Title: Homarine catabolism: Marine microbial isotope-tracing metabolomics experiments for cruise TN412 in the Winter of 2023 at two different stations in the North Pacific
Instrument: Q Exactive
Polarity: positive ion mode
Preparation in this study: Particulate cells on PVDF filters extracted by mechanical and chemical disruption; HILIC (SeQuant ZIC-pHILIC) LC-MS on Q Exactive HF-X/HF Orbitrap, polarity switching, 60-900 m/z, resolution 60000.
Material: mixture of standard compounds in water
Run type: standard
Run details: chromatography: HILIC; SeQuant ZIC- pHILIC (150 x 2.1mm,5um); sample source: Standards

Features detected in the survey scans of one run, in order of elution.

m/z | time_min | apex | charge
328.058 | 2.10 | 1.2e5 | -
277.128 | 2.10 | 8.0e4 | -
239.149 | 2.10 | 3.5e4 | -
155.064 | 2.10 | 3.1e4 | -
294.155 | 2.10 | 3.0e4 | -
226.905 | 2.10 | 2.7e4 | -
135.067 | 2.11 | 2.3e5 | -
326.060 | 2.11 | 1.1e5 | -
290.160 | 2.11 | 1.1e5 | -
299.110 | 2.11 | 1.1e5 | -
300.026 | 2.11 | 7.0e4 | -
333.056 | 2.11 | 4.7e4 | -
245.102 | 2.11 | 3.6e4 | -
256.087 | 2.11 | 3.1e4 | -
187.060 | 2.11 | 3.0e4 | -
195.123 | 2.13 | 1.3e5 | -
311.074 | 2.13 | 1.2e5 | -
262.129 | 2.13 | 4.4e4 | -
102.055 | 2.13 | 3.4e4 | -
112.025 | 2.13 | 3.4e4 | -
195.069 | 2.14 | 1.0e5 | -
112.175 | 2.14 | 6.1e4 | -
320.134 | 2.14 | 3.4e4 | -
199.181 | 2.14 | 2.7e4 | -
348.166 | 2.16 | 8.3e4 | -
289.092 | 2.16 | 5.2e4 | -
270.038 | 2.16 | 3.6e4 | -
347.145 | 2.16 | 2.6e4 | -
219.175 | 2.17 | 1.1e5 | -
245.038 | 2.17 | 8.6e4 | -
138.092 | 2.17 | 5.2e4 | -
112.421 | 2.17 | 3.9e4 | -
108.081 | 2.17 | 3.4e4 | -
336.155 | 2.17 | 2.9e4 | -
158.154 | 2.17 | 2.6e4 | -
205.045 | 2.19 | 6.7e4 | -
429.279 | 2.19 | 3.5e4 | -
311.009 | 2.19 | 3.1e4 | -
91.051 | 2.19 | 2.8e4 | -
205.190 | 2.21 | 1.2e5 | -
